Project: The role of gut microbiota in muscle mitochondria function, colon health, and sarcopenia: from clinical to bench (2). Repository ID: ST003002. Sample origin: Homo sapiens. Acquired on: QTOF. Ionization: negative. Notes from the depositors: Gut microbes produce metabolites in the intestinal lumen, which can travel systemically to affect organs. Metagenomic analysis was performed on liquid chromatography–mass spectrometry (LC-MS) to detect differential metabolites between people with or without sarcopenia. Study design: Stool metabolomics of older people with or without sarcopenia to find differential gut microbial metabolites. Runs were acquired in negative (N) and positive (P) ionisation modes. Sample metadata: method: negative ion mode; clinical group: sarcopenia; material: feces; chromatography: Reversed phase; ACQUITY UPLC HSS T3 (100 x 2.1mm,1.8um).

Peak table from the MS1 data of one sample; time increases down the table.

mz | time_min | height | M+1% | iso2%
395.007 | 3.40 | 8.7e2 | - | -
457.024 | 3.40 | 7.5e2 | - | -
521.868 | 3.40 | 6.3e2 | - | -
283.154 | 3.40 | 5.0e2 | - | -
494.971 | 3.40 | 4.4e2 | - | -
492.973 | 3.40 | 4.0e2 | - | -
358.198 | 3.41 | 1.3e3 | - | -
585.324 | 3.41 | 6.1e2 | - | -
113.989 | 3.41 | 2.7e2 | - | -
296.617 | 3.42 | 1.2e3 | 29 | -
512.308 | 3.42 | 7.1e2 | - | -
239.059 | 3.42 | 5.8e2 | - | -
261.133 | 3.42 | 2.7e2 | - | -
698.334 | 3.43 | 7.9e2 | - | -
255.935 | 3.43 | 6.5e2 | - | -
257.932 | 3.43 | 3.9e2 | - | -
173.081 | 3.44 | 4.0e2 | - | -
427.164 | 3.44 | 3.3e2 | - | -
616.229 | 3.44 | 4.1e2 | - | -
181.839 | 3.44 | 3.0e2 | - | -
486.255 | 3.44 | 3.0e2 | - | -
182.083 | 3.45 | 7.4e2 | - | -
230.140 | 3.45 | 5.4e2 | - | -
164.071 | 3.45 | 5.1e2 | - | -
269.049 | 3.46 | 3.7e2 | - | -
1036.993 | 3.46 | 2.8e2 | - | -
275.093 | 3.47 | 5.2e2 | - | -
400.034 | 3.47 | 4.4e2 | - | -
469.080 | 3.48 | 4.5e2 | - | -
367.101 | 3.48 | 3.4e2 | - | -
245.895 | 3.49 | 3.1e2 | - | -
232.561 | 3.49 | 5.4e2 | - | -
358.198 | 3.50 | 1.6e3 | - | -
243.133 | 3.50 | 5.1e2 | - | -
185.040 | 3.50 | 3.1e2 | - | -
97.960 | 3.50 | 2.8e2 | - | -
373.175 | 3.51 | 9.7e2 | - | -
375.108 | 3.51 | 3.7e2 | - | -
233.059 | 3.51 | 3.1e2 | - | -
289.039 | 3.53 | 1.1e3 | - | -
144.045 | 3.53 | 4.3e2 | - | -
359.201 | 3.53 | 3.6e2 | - | -
195.102 | 3.54 | 5.9e2 | - | -
171.066 | 3.54 | 5.0e2 | - | -
255.936 | 3.54 | 4.1e2 | - | -
85.066 | 3.54 | 1.3e3 | - | -
285.100 | 3.54 | 6.5e2 | - | -
505.206 | 3.54 | 4.5e2 | - | -
145.862 | 3.54 | 3.3e2 | - | -
387.951 | 3.55 | 4.8e2 | - | -
983.989 | 3.55 | 2.6e2 | - | -
321.145 | 3.56 | 9.7e2 | - | -
349.978 | 3.56 | 5.8e2 | - | -
385.954 | 3.56 | 5.2e2 | - | -
351.975 | 3.56 | 4.0e2 | - | -
413.054 | 3.56 | 3.9e2 | - | -
245.895 | 3.56 | 2.8e2 | - | -
141.056 | 3.57 | 3.4e2 | - | -
321.904 | 3.58 | 6.8e2 | - | -
323.901 | 3.58 | 6.0e2 | - | -
319.908 | 3.58 | 4.7e2 | - | -
283.931 | 3.59 | 5.1e2 | - | -
119.053 | 3.59 | 1.7e3 | - | -
285.171 | 3.59 | 1.2e3 | - | -
285.928 | 3.59 | 1.1e3 | - | -
287.925 | 3.59 | 6.7e2 | - | -
241.107 | 3.59 | 5.1e2 | - | -
393.893 | 3.59 | 3.8e2 | - | -
184.883 | 3.59 | 3.4e2 | - | -
317.113 | 3.59 | 3.2e2 | - | -
209.082 | 3.60 | 4.7e2 | - | -
113.989 | 3.60 | 2.3e2 | - | -
224.092 | 3.61 | 6.9e2 | - | -
166.866 | 3.61 | 4.5e2 | - | -
392.099 | 3.62 | 4.5e2 | - | -
329.102 | 3.62 | 4.1e2 | - | -
389.124 | 3.62 | 3.7e2 | - | -
269.912 | 3.62 | 3.3e2 | - | -
195.933 | 3.63 | 6.6e2 | - | -
530.228 | 3.63 | 4.7e2 | - | -
119.947 | 3.63 | 4.0e2 | - | -
449.108 | 3.63 | 3.8e2 | - | -
514.891 | 3.63 | 2.8e2 | - | -
283.028 | 3.63 | 1.4e3 | - | -
119.037 | 3.63 | 4.8e2 | - | -
269.951 | 3.64 | 8.5e2 | - | -
217.107 | 3.64 | 6.0e2 | - | -
161.024 | 3.64 | 5.9e2 | - | -
237.023 | 3.64 | 4.0e2 | - | -
983.991 | 3.64 | 3.1e2 | - | -
377.124 | 3.65 | 6.8e2 | - | -
1036.993 | 3.65 | 2.9e2 | - | -
329.890 | 3.66 | 7.7e2 | - | -
89.007 | 3.66 | 3.9e2 | - | -
333.134 | 3.67 | 1.3e3 | - | -
210.041 | 3.67 | 9.6e2 | - | -
357.122 | 3.67 | 9.4e2 | - | -
259.145 | 3.67 | 8.8e2 | - | -
384.140 | 3.67 | 7.4e2 | - | -
247.058 | 3.67 | 6.0e2 | - | -
277.154 | 3.67 | 5.5e2 | - | -
396.129 | 3.67 | 5.4e2 | - | -
385.907 | 3.67 | 5.0e2 | - | -
250.033 | 3.67 | 4.7e2 | - | -
387.904 | 3.67 | 4.7e2 | - | -
307.930 | 3.67 | 3.9e2 | - | -
359.120 | 3.68 | 3.8e2 | - | -
223.014 | 3.68 | 3.3e2 | - | -
97.960 | 3.68 | 3.8e2 | - | -
594.144 | 3.68 | 3.5e2 | - | -
281.247 | 3.68 | 3.2e2 | - | -
424.153 | 3.70 | 1.3e3 | - | -
372.202 | 3.70 | 6.3e2 | - | -
209.081 | 3.70 | 4.9e2 | - | -
316.166 | 3.70 | 4.1e2 | - | -
181.839 | 3.71 | 4.2e2 | - | -
145.862 | 3.71 | 2.9e2 | - | -
277.119 | 3.72 | 7.8e2 | - | -
209.949 | 3.73 | 8.8e2 | - | -
426.188 | 3.73 | 4.0e2 | - | -
194.956 | 3.73 | 3.3e2 | - | -
468.245 | 3.75 | 1.5e3 | 27 | -
271.949 | 3.75 | 5.6e2 | - | -
198.907 | 3.75 | 4.3e2 | - | -
119.947 | 3.75 | 3.9e2 | - | -
206.082 | 3.76 | 5.0e2 | - | -
627.298 | 3.76 | 3.9e2 | - | -
111.082 | 3.77 | 8.2e2 | - | -
217.851 | 3.77 | 4.3e2 | - | -
514.891 | 3.77 | 2.5e2 | - | -
307.122 | 3.78 | 5.4e2 | - | -
327.086 | 3.78 | 4.5e2 | - | -
256.821 | 3.78 | 3.4e2 | - | -
387.107 | 3.78 | 5.8e2 | - | -
300.091 | 3.78 | 4.0e2 | - | -
195.063 | 3.78 | 3.0e2 | - | -
269.912 | 3.78 | 2.9e2 | - | -
392.181 | 3.79 | 4.7e2 | - | -
189.859 | 3.79 | 2.9e2 | - | -
147.045 | 3.80 | 3.8e2 | - | -
398.217 | 3.81 | 9.3e2 | - | -
203.886 | 3.81 | 4.2e2 | - | -
245.895 | 3.81 | 4.1e2 | - | -
99.082 | 3.82 | 5.9e2 | - | -
192.958 | 3.83 | 7.7e2 | - | -
163.040 | 3.83 | 7.2e2 | - | -
193.816 | 3.83 | 5.0e2 | - | -
254.949 | 3.83 | 3.1e2 | - | -
97.961 | 3.83 | 2.8e2 | - | -
481.243 | 3.84 | 6.4e2 | - | -
424.154 | 3.85 | 1.5e3 | - | -
283.155 | 3.85 | 8.7e2 | - | -
225.112 | 3.85 | 5.6e2 | - | -
197.767 | 3.85 | 5.3e2 | - | -
268.953 | 3.85 | 2.9e2 | - | -
195.067 | 3.86 | 8.5e2 | - | -
158.847 | 3.86 | 5.0e2 | - | -
544.253 | 3.86 | 4.5e2 | - | -
361.222 | 3.86 | 3.8e2 | - | -
245.058 | 3.87 | 1.5e3 | - | -
373.917 | 3.87 | 1.1e3 | - | -
165.092 | 3.87 | 9.3e2 | - | -
335.943 | 3.87 | 9.3e2 | - | -
123.082 | 3.87 | 7.4e2 | - | -
310.024 | 3.87 | 6.2e2 | - | -
297.970 | 3.87 | 5.9e2 | - | -
267.040 | 3.87 | 5.4e2 | - | -
329.030 | 3.87 | 5.0e2 | - | -
378.923 | 3.87 | 4.5e2 | - | -
307.049 | 3.87 | 4.0e2 | - | -
983.990 | 3.87 | 3.2e2 | - | -
283.005 | 3.87 | 3.0e2 | - | -
419.170 | 3.88 | 1.6e3 | - | -
231.064 | 3.88 | 1.3e3 | - | -
294.058 | 3.88 | 5.7e2 | - | -
223.061 | 3.88 | 5.4e2 | - | -
191.071 | 3.88 | 3.9e2 | - | -
99.926 | 3.88 | 2.8e2 | - | -
248.092 | 3.88 | 7.8e2 | - | -
233.092 | 3.89 | 1.3e3 | - | -
217.108 | 3.89 | 1.1e3 | - | -
305.150 | 3.90 | 6.9e2 | - | -
185.118 | 3.90 | 3.7e2 | - | -
245.139 | 3.91 | 1.0e3 | - | -
461.183 | 3.91 | 3.7e2 | - | -
349.940 | 3.92 | 7.6e2 | - | -
351.938 | 3.92 | 4.8e2 | - | -
343.082 | 3.93 | 8.4e2 | - | -
385.908 | 3.93 | 6.9e2 | - | -
301.974 | 3.93 | 5.7e2 | - | -
290.928 | 3.93 | 5.5e2 | - | -
323.044 | 3.93 | 4.2e2 | - | -
135.046 | 3.93 | 1.0e3 | - | -
328.993 | 3.93 | 8.3e2 | - | -
265.998 | 3.93 | 7.7e2 | - | -
402.155 | 3.93 | 6.5e2 | - | -
263.024 | 3.93 | 5.9e2 | - | -
474.023 | 3.93 | 5.7e2 | - | -
323.901 | 3.93 | 5.6e2 | - | -
352.916 | 3.93 | 5.6e2 | - | -
